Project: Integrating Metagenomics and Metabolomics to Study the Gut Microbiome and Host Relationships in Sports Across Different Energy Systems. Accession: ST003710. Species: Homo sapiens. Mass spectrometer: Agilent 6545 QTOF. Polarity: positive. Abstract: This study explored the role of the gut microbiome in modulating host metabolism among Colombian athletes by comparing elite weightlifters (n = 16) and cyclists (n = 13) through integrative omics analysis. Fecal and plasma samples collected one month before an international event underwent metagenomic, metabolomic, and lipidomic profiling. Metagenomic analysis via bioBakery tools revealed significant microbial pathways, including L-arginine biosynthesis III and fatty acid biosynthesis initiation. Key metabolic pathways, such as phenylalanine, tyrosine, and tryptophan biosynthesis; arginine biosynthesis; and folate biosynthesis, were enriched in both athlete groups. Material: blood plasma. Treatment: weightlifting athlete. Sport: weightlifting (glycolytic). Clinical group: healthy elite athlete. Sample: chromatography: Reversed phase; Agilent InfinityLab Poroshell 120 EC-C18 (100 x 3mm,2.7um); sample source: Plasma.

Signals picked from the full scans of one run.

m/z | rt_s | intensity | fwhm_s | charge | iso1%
501.320 | 762 | 1.2e3 | 8 | - | -
416.372 | 763 | 4.4e3 | 4 | 1 | 26
515.848 | 763 | 1.8e3 | 6 | 2 | 63
346.009 | 763 | 1.7e3 | 25 | - | -
536.372 | 764 | 6.2e3 | 8 | 1 | 29
614.449 | 764 | 4.4e3 | 5 | - | -
540.426 | 764 | 2.7e3 | 4 | - | -
569.427 | 764 | 2.0e3 | 7 | - | -
372.348 | 764 | 1.6e3 | 5 | - | -
524.365 | 765 | 6.1e3 | 8 | 2 | 59
652.417 | 765 | 2.8e3 | 5 | - | -
525.400 | 765 | 2.7e3 | 6 | - | -
111.117 | 765 | 1.3e3 | 19 | - | -
502.348 | 766 | 5.8e3 | 6 | 2 | 53
570.422 | 766 | 3.9e3 | 5 | - | -
493.834 | 767 | 2.6e3 | 7 | 2 | 53
93.956 | 767 | 1.5e3 | 40 | - | -
339.196 | 768 | 7.8e3 | 5 | 1 | 27
480.336 | 768 | 6.4e3 | 6 | 2 | 48
481.374 | 768 | 4.4e3 | 6 | - | -
471.822 | 768 | 3.9e3 | 8 | 2 | 72
526.400 | 768 | 2.7e3 | 5 | - | -
942.637 | 768 | 2.4e3 | 10 | 1 | 42
352.340 | 768 | 1.3e3 | 50 | - | -
437.348 | 769 | 6.6e3 | 7 | 1 | 32
395.277 | 769 | 5.4e3 | 5 | - | -
459.327 | 769 | 2.2e3 | 5 | - | -
177.112 | 769 | 1.7e3 | 10 | - | -
95.086 | 769 | 1.7e3 | 22 | - | -
57.070 | 769 | 1.7e3 | 8 | - | -
419.316 | 769 | 1.5e3 | 31 | - | -
482.324 | 770 | 1.0e4 | 5 | 1 | 31
410.348 | 770 | 8.8e3 | 6 | 1 | 37
341.306 | 770 | 6.1e3 | 5 | 1 | 33
898.611 | 770 | 5.8e3 | 6 | 1 | 49
449.808 | 770 | 4.9e3 | 6 | 2 | 46
496.376 | 770 | 4.4e3 | 6 | 1 | 42
305.270 | 770 | 3.9e3 | 7 | - | -
133.086 | 770 | 3.4e3 | 14 | - | -
89.060 | 770 | 2.9e3 | 19 | - | -
772.470 | 770 | 2.0e3 | 5 | 1 | 42
239.149 | 770 | 1.9e3 | 8 | - | -
534.393 | 770 | 1.4e3 | 6 | 1 | 56
349.295 | 771 | 1.0e4 | 6 | 1 | 21
531.258 | 771 | 7.7e3 | 6 | 1 | 31
311.296 | 771 | 7.4e3 | 5 | 1 | 29
424.363 | 771 | 7.1e3 | 7 | 1 | 31
407.337 | 771 | 4.3e3 | 6 | 1 | 33
547.232 | 771 | 4.1e3 | 5 | 1 | 26
458.322 | 771 | 3.8e3 | 7 | 2 | 58
227.201 | 771 | 2.9e3 | 5 | - | -
195.122 | 771 | 2.3e3 | 15 | - | -
504.318 | 771 | 2.1e3 | 8 | - | -
445.294 | 771 | 1.9e3 | 5 | - | -
105.934 | 771 | 1.8e3 | 11 | - | -
366.322 | 771 | 1.4e3 | 5 | - | -
298.366 | 771 | 1.3e3 | 13 | - | -
151.097 | 771 | 1.2e3 | 10 | - | -
459.309 | 772 | 1.3e3 | 6 | - | -
324.327 | 773 | 5.2e3 | 5 | - | -
432.369 | 773 | 4.6e3 | 4 | - | -
449.371 | 773 | 2.6e3 | 5 | - | -
228.233 | 773 | 2.0e3 | 5 | - | -
436.310 | 773 | 1.9e3 | 3 | - | -
427.798 | 773 | 1.8e3 | 7 | - | -
728.443 | 773 | 1.6e3 | 11 | - | -
59.931 | 773 | 1.3e3 | 22 | - | -
494.361 | 774 | 4.5e3 | 5 | - | -
487.280 | 775 | 2.8e3 | 4 | - | -
591.317 | 775 | 2.5e3 | 4 | - | -
608.324 | 775 | 2.1e3 | 4 | - | -
240.100 | 775 | 1.8e3 | 5 | - | -
125.000 | 776 | 8.3e3 | 4 | - | -
646.279 | 776 | 6.7e3 | 5 | 1 | 42
506.361 | 776 | 6.0e3 | 5 | - | -
104.107 | 776 | 4.8e3 | 6 | - | -
623.291 | 776 | 4.6e3 | 5 | 1 | 59
820.527 | 776 | 4.3e3 | 7 | - | -
626.296 | 776 | 3.0e3 | 5 | 1 | 52
606.287 | 776 | 2.6e3 | 5 | - | -
662.252 | 776 | 2.5e3 | 4 | - | -
613.261 | 776 | 2.4e3 | 5 | - | -
607.290 | 776 | 2.0e3 | 4 | - | -
784.698 | 776 | 1.9e3 | 10 | - | -
566.339 | 776 | 1.8e3 | 5 | - | -
869.373 | 776 | 1.6e3 | 6 | - | -
822.539 | 776 | 1.5e3 | 26 | - | -
848.552 | 776 | 1.3e3 | 17 | - | -
781.607 | 776 | 1.2e3 | 10 | - | -
473.345 | 778 | 5.3e3 | 5 | 1 | 42
167.994 | 778 | 3.0e3 | 4 | - | -
395.241 | 778 | 2.5e3 | 8 | - | -
591.259 | 778 | 2.1e3 | 6 | - | -
259.170 | 778 | 1.9e3 | 8 | - | -
489.319 | 778 | 1.4e3 | 5 | - | -
468.391 | 779 | 1.0e4 | 6 | 1 | 28
575.284 | 779 | 8.1e3 | 6 | 1 | 27
451.363 | 779 | 1.7e3 | 6 | - | -
705.478 | 779 | 1.5e3 | 10 | - | -
112.100 | 779 | 1.3e3 | 12 | - | -
881.486 | 780 | 1.5e3 | 36 | - | -
503.376 | 780 | 1.4e3 | 11 | - | -
78.997 | 780 | 1.2e3 | 12 | - | -
661.453 | 781 | 2.5e3 | 7 | - | -
102.091 | 781 | 2.1e3 | 56 | - | -
165.055 | 781 | 1.8e3 | 13 | - | -
522.357 | 781 | 1.4e3 | 32 | - | -
232.169 | 783 | 4.3e3 | 5 | - | -
517.372 | 783 | 3.8e3 | 6 | - | -
163.112 | 783 | 2.0e3 | 4 | - | -
445.332 | 783 | 1.9e3 | 12 | - | -
406.330 | 783 | 1.7e3 | 15 | - | -
485.324 | 783 | 1.3e3 | 8 | - | -
909.509 | 783 | 1.3e3 | 11 | 1 | 53
454.389 | 784 | 7.2e3 | 4 | - | -
619.310 | 784 | 5.1e3 | 6 | 1 | 30
617.426 | 784 | 3.2e3 | 10 | 1 | 39
904.478 | 784 | 2.5e3 | 16 | - | -
381.207 | 785 | 2.0e3 | 4 | - | -
149.034 | 785 | 1.6e3 | 10 | - | -
885.498 | 785 | 1.3e3 | 21 | - | -
573.400 | 786 | 4.5e3 | 7 | 1 | 32
311.295 | 786 | 3.0e3 | 4 | - | -
629.163 | 786 | 1.9e3 | 9 | - | -
263.238 | 786 | 1.7e3 | 29 | - | -
147.080 | 786 | 1.5e3 | 6 | - | -
185.117 | 786 | 1.3e3 | 24 | - | -
529.375 | 787 | 4.8e3 | 10 | 1 | 37
473.362 | 787 | 3.1e3 | 5 | - | -
780.600 | 787 | 2.6e3 | 16 | - | -
341.288 | 787 | 2.5e3 | 9 | - | -
249.185 | 787 | 2.4e3 | 8 | - | -
882.492 | 787 | 2.2e3 | 24 | 1 | 55
503.334 | 787 | 1.6e3 | 9 | - | -
319.226 | 787 | 1.5e3 | 7 | - | -
191.144 | 787 | 1.5e3 | 4 | - | -
908.506 | 787 | 1.4e3 | 44 | - | -
323.278 | 787 | 1.3e3 | 14 | - | -
279.232 | 788 | 6.5e3 | 6 | - | -
504.307 | 788 | 6.2e3 | 4 | 1 | 24
464.315 | 788 | 3.5e3 | 4 | - | -
538.245 | 788 | 2.9e3 | 4 | 1 | 54
880.478 | 788 | 2.4e3 | 15 | - | -
636.398 | 788 | 1.9e3 | 5 | - | -
310.311 | 788 | 1.8e3 | 4 | - | -
788.666 | 788 | 1.8e3 | 36 | - | -
505.350 | 788 | 1.7e3 | 19 | - | -
221.191 | 788 | 1.6e3 | 6 | - | -
491.373 | 788 | 1.6e3 | 4 | - | -
195.122 | 788 | 1.6e3 | 7 | - | -
133.101 | 788 | 1.5e3 | 11 | - | -
223.170 | 788 | 1.4e3 | 5 | - | -
165.054 | 788 | 1.4e3 | 6 | - | -
663.337 | 788 | 1.2e3 | 5 | - | -
556.443 | 789 | 8.3e3 | 7 | 1 | 29
360.290 | 789 | 3.6e3 | 4 | - | -
107.049 | 789 | 3.0e3 | 45 | - | -
483.369 | 789 | 2.6e3 | 9 | - | -
291.232 | 789 | 2.5e3 | 11 | - | -
247.206 | 789 | 2.2e3 | 15 | - | -
485.384 | 789 | 1.8e3 | 8 | - | -
95.049 | 789 | 1.6e3 | 9 | - | -
461.325 | 789 | 1.6e3 | 9 | - | -
561.398 | 789 | 1.4e3 | 5 | - | -
279.092 | 789 | 1.4e3 | 6 | - | -
421.331 | 790 | 2.5e3 | 7 | - | -
905.482 | 790 | 2.1e3 | 16 | 1 | 77
105.070 | 790 | 2.1e3 | 9 | - | -
507.330 | 790 | 1.7e3 | 6 | - | -
834.644 | 790 | 1.4e3 | 7 | - | -
600.469 | 791 | 7.2e3 | 5 | 1 | 35
441.322 | 791 | 6.2e3 | 6 | 1 | 25
485.349 | 791 | 5.1e3 | 8 | 1 | 39
331.265 | 791 | 4.8e3 | 4 | - | -
414.322 | 791 | 2.7e3 | 10 | - | -
315.180 | 791 | 2.2e3 | 9 | - | -
781.592 | 791 | 2.1e3 | 7 | - | -
271.154 | 791 | 1.9e3 | 7 | - | -
465.357 | 791 | 1.4e3 | 13 | - | -
478.355 | 791 | 1.3e3 | 6 | - | -
397.296 | 792 | 3.4e3 | 8 | - | -
548.406 | 792 | 3.2e3 | 14 | 1 | 38
680.426 | 792 | 1.9e3 | 6 | - | -
691.276 | 792 | 1.4e3 | 8 | - | -
681.934 | 792 | 1.3e3 | 8 | - | -
812.512 | 793 | 6.7e3 | 4 | 2 | 100
258.110 | 793 | 5.2e3 | 4 | - | -
543.345 | 793 | 5.1e3 | 4 | 2 | 59
619.294 | 793 | 5.0e3 | 6 | - | -
797.038 | 793 | 4.8e3 | 5 | 2 | 110
553.830 | 793 | 3.6e3 | 4 | 2 | 62
314.030 | 793 | 3.6e3 | 5 | - | -
608.324 | 793 | 3.2e3 | 7 | 1 | 42
1077.698 | 793 | 3.2e3 | 4 | - | -
592.348 | 793 | 2.9e3 | 7 | - | -
805.027 | 793 | 2.6e3 | 4 | - | -
568.337 | 793 | 2.1e3 | 10 | - | -
814.567 | 793 | 1.6e3 | 9 | - | -
864.478 | 793 | 1.6e3 | 8 | - | -
724.450 | 793 | 1.5e3 | 6 | - | -
618.266 | 793 | 1.2e3 | 7 | - | -
1074.193 | 794 | 1.0e4 | 4 | 2 | 127
626.297 | 794 | 8.2e3 | 7 | 1 | 40
1085.692 | 794 | 7.9e3 | 4 | 1 | 66
623.292 | 794 | 7.5e3 | 6 | 1 | 39
487.280 | 794 | 6.8e3 | 8 | 1 | 29
550.830 | 794 | 6.3e3 | 5 | 2 | 83
1072.709 | 794 | 5.8e3 | 6 | - | -
580.292 | 794 | 5.4e3 | 6 | 1 | 50
869.375 | 794 | 5.3e3 | 7 | 1 | 47
125.000 | 794 | 5.3e3 | 8 | - | -
808.536 | 794 | 4.2e3 | 4 | 2 | 52
535.356 | 794 | 4.0e3 | 4 | 2 | 85
1091.702 | 794 | 3.8e3 | 6 | 1 | 66
606.287 | 794 | 3.6e3 | 8 | - | -
641.451 | 794 | 3.5e3 | 5 | - | -
644.494 | 794 | 3.2e3 | 10 | 1 | 53
566.340 | 794 | 3.1e3 | 7 | - | -
607.291 | 794 | 2.5e3 | 6 | - | -
826.005 | 794 | 2.4e3 | 4 | - | -
825.003 | 794 | 2.3e3 | 4 | - | -
842.987 | 794 | 2.2e3 | 4 | 2 | 98
281.664 | 794 | 2.1e3 | 6 | - | -
616.268 | 794 | 1.5e3 | 10 | - | -
926.636 | 794 | 1.2e3 | 4 | - | -
550.387 | 795 | 4.7e3 | 6 | 1 | 52
681.430 | 795 | 1.7e3 | 8 | - | -
943.619 | 795 | 1.6e3 | 5 | 2 | 112
614.341 | 795 | 1.5e3 | 7 | - | -
941.615 | 795 | 1.3e3 | 4 | 2 | 107
891.355 | 796 | 2.0e3 | 7 | - | -
662.253 | 796 | 2.0e3 | 9 | - | -
613.263 | 796 | 1.6e3 | 10 | - | -
798.597 | 796 | 1.6e3 | 33 | - | -
689.526 | 796 | 1.5e3 | 10 | - | -
630.288 | 796 | 1.3e3 | 5 | - | -
646.279 | 797 | 7.2e3 | 10 | 1 | 53
824.556 | 797 | 1.9e3 | 15 | - | -
797.588 | 797 | 1.8e3 | 19 | - | -
790.612 | 797 | 1.5e3 | 42 | - | -
848.555 | 797 | 1.3e3 | 5 | - | -
811.719 | 797 | 1.2e3 | 9 | - | -
796.527 | 798 | 3.9e3 | 22 | - | -
419.316 | 798 | 1.9e3 | 48 | - | -
74.938 | 798 | 1.3e3 | 15 | - | -
592.470 | 799 | 2.1e3 | 36 | - | -
105.033 | 800 | 2.2e3 | 6 | - | -
429.336 | 800 | 1.4e3 | 8 | - | -
822.535 | 801 | 2.4e3 | 21 | - | -
281.051 | 801 | 1.9e3 | 7 | - | -
590.475 | 801 | 1.3e3 | 7 | - | -
679.509 | 801 | 1.3e3 | 17 | - | -
421.332 | 802 | 2.7e3 | 6 | - | -
520.337 | 802 | 1.3e3 | 19 | - | -
583.326 | 803 | 4.4e3 | 7 | 1 | 29
461.324 | 803 | 3.8e3 | 5 | 1 | 32
122.054 | 803 | 1.6e3 | 27 | - | -
485.380 | 803 | 1.5e3 | 10 | - | -
519.405 | 803 | 1.4e3 | 9 | - | -
331.265 | 803 | 1.3e3 | 5 | - | -
62.929 | 803 | 1.2e3 | 19 | - | -
486.380 | 804 | 2.9e3 | 7 | - | -
485.325 | 804 | 1.6e3 | 9 | - | -
531.366 | 804 | 1.5e3 | 6 | - | -
71.930 | 804 | 1.3e3 | 7 | - | -
336.327 | 805 | 8.4e3 | 5 | - | -
529.352 | 805 | 5.3e3 | 5 | - | -
376.319 | 805 | 4.6e3 | 4 | - | -
249.185 | 805 | 1.9e3 | 22 | - | -
508.342 | 805 | 1.3e3 | 6 | - | -
135.081 | 805 | 1.2e3 | 8 | - | -
776.572 | 806 | 2.8e3 | 6 | - | -
820.611 | 806 | 1.8e3 | 24 | - | -
444.406 | 806 | 1.5e3 | 6 | - | -
112.099 | 806 | 1.2e3 | 10 | - | -
295.174 | 807 | 1.6e3 | 4 | - | -
724.524 | 807 | 1.2e3 | 17 | - | -
195.122 | 808 | 1.7e3 | 19 | - | -
479.187 | 808 | 1.6e3 | 20 | - | -
277.217 | 808 | 1.5e3 | 24 | - | -
177.112 | 808 | 1.3e3 | 23 | - | -
121.040 | 808 | 1.3e3 | 11 | - | -
468.442 | 809 | 4.6e3 | 5 | 1 | 29
788.668 | 809 | 1.8e3 | 17 | - | -
503.335 | 810 | 8.6e3 | 5 | 1 | 27
481.353 | 810 | 3.2e3 | 5 | - | -
298.365 | 810 | 1.6e3 | 19 | - | -
572.370 | 811 | 3.9e3 | 4 | - | -
97.065 | 811 | 3.7e3 | 4 | - | -
97.101 | 811 | 3.6e3 | 8 | - | -
157.123 | 811 | 3.2e3 | 4 | - | -
55.055 | 811 | 2.9e3 | 13 | - | -
287.223 | 811 | 2.6e3 | 5 | - | -
167.107 | 811 | 2.3e3 | 12 | - | -
149.096 | 811 | 2.3e3 | 8 | - | -
222.113 | 811 | 1.7e3 | 17 | - | -
781.621 | 811 | 1.6e3 | 36 | - | -
102.954 | 811 | 1.5e3 | 18 | - | -
355.070 | 811 | 1.4e3 | 4 | - | -
75.954 | 811 | 1.3e3 | 18 | - | -
688.521 | 812 | 5.2e3 | 6 | 1 | 40
101.060 | 812 | 1.9e3 | 24 | - | -
283.263 | 812 | 1.4e3 | 11 | - | -
84.938 | 812 | 1.4e3 | 12 | - | -
621.499 | 812 | 1.3e3 | 14 | - | -
507.365 | 813 | 4.4e3 | 5 | - | -
736.520 | 813 | 2.4e3 | 26 | - | -
467.373 | 813 | 1.8e3 | 6 | - | -
480.337 | 813 | 1.3e3 | 20 | - | -
223.170 | 814 | 7.3e3 | 5 | - | -
644.495 | 814 | 6.5e3 | 5 | 1 | 35
228.233 | 814 | 3.3e3 | 5 | - | -
282.280 | 814 | 2.7e3 | 6 | - | -
450.319 | 814 | 2.7e3 | 11 | - | -
521.324 | 814 | 2.2e3 | 6 | - | -
105.034 | 814 | 1.8e3 | 37 | - | -
346.009 | 814 | 1.7e3 | 45 | - | -
163.148 | 814 | 1.5e3 | 18 | - | -
338.378 | 814 | 1.4e3 | 18 | - | -
468.420 | 814 | 1.4e3 | 5 | - | -
747.574 | 814 | 1.4e3 | 23 | - | -
886.511 | 814 | 1.3e3 | 28 | - | -
205.159 | 814 | 1.3e3 | 4 | - | -
177.128 | 814 | 1.3e3 | 20 | - | -
386.382 | 815 | 2.4e3 | 30 | - | -
692.495 | 815 | 2.3e3 | 21 | - | -
579.220 | 815 | 2.0e3 | 19 | - | -
98.972 | 815 | 1.7e3 | 45 | - | -
131.085 | 815 | 1.6e3 | 12 | - | -
199.170 | 816 | 5.3e3 | 6 | - | -
636.424 | 816 | 1.7e3 | 8 | - | -
502.330 | 816 | 1.7e3 | 30 | - | -
716.520 | 816 | 1.4e3 | 23 | - | -
464.346 | 816 | 1.3e3 | 9 | - | -
600.469 | 817 | 8.3e3 | 6 | 1 | 34
274.180 | 817 | 2.1e3 | 5 | - | -
416.366 | 817 | 1.9e3 | 42 | - | -
552.403 | 818 | 5.8e3 | 5 | 1 | 38
344.317 | 818 | 2.9e3 | 5 | - | -
221.154 | 818 | 2.4e3 | 13 | - | -
648.469 | 818 | 2.1e3 | 14 | - | -
115.964 | 818 | 1.8e3 | 58 | - | -
556.442 | 819 | 1.0e4 | 5 | 1 | 33
161.096 | 819 | 1.7e3 | 5 | - | -
797.589 | 819 | 1.4e3 | 13 | - | -
77.941 | 820 | 5.0e3 | 77 | - | -
574.265 | 820 | 2.2e3 | 19 | - | -
529.411 | 820 | 1.4e3 | 10 | - | -
150.027 | 820 | 1.4e3 | 30 | - | -
547.360 | 820 | 1.3e3 | 7 | - | -
532.373 | 821 | 5.0e3 | 7 | - | -
604.442 | 821 | 2.2e3 | 28 | 1 | 48
163.075 | 821 | 2.0e3 | 26 | - | -
781.611 | 821 | 1.8e3 | 13 | - | -
580.417 | 821 | 1.8e3 | 8 | - | -
616.493 | 821 | 1.6e3 | 4 | - | -
536.165 | 821 | 1.5e3 | 22 | - | -
158.154 | 821 | 1.5e3 | 33 | - | -
530.359 | 822 | 2.5e3 | 5 | - | -
413.305 | 822 | 2.2e3 | 6 | - | -
118.967 | 822 | 2.0e3 | 27 | - | -
559.401 | 822 | 1.6e3 | 8 | - | -
797.653 | 822 | 1.5e3 | 34 | - | -
59.931 | 822 | 1.4e3 | 25 | - | -
129.018 | 823 | 6.2e3 | 6 | - | -
561.414 | 823 | 5.4e3 | 4 | - | -
560.415 | 823 | 2.1e3 | 13 | - | -
104.107 | 823 | 1.8e3 | 16 | - | -
425.215 | 824 | 5.5e3 | 5 | - | -
399.327 | 824 | 4.0e3 | 5 | - | -
185.081 | 824 | 3.3e3 | 6 | - | -
451.363 | 824 | 2.9e3 | 5 | - | -
403.359 | 824 | 2.3e3 | 8 | - | -
543.429 | 824 | 1.6e3 | 20 | - | -
672.490 | 824 | 1.3e3 | 19 | - | -
380.316 | 824 | 1.3e3 | 7 | - | -
450.366 | 824 | 1.3e3 | 5 | - | -
481.351 | 825 | 9.0e3 | 6 | 1 | 36
376.319 | 825 | 8.5e3 | 6 | 1 | 35
325.180 | 825 | 6.5e3 | 5 | - | -
319.300 | 825 | 4.4e3 | 6 | 1 | 28
339.272 | 825 | 2.8e3 | 7 | - | -
558.403 | 825 | 2.7e3 | 9 | - | -
448.350 | 825 | 1.9e3 | 35 | - | -
123.081 | 825 | 1.8e3 | 7 | - | -
282.252 | 825 | 1.7e3 | 8 | - | -
516.390 | 825 | 1.6e3 | 22 | - | -
431.278 | 825 | 1.5e3 | 6 | - | -
424.364 | 826 | 6.6e3 | 5 | 1 | 34
407.337 | 826 | 5.8e3 | 8 | - | -
479.372 | 826 | 5.6e3 | 4 | 1 | 30
406.330 | 826 | 2.1e3 | 26 | - | -
195.122 | 826 | 1.7e3 | 15 | - | -
253.253 | 826 | 1.5e3 | 5 | - | -
788.556 | 826 | 1.4e3 | 13 | - | -
490.361 | 826 | 1.4e3 | 14 | - | -
535.399 | 826 | 1.3e3 | 15 | - | -
742.630 | 826 | 1.2e3 | 5 | - | -
344.262 | 826 | 1.2e3 | 13 | - | -
319.285 | 827 | 7.6e3 | 3 | - | -
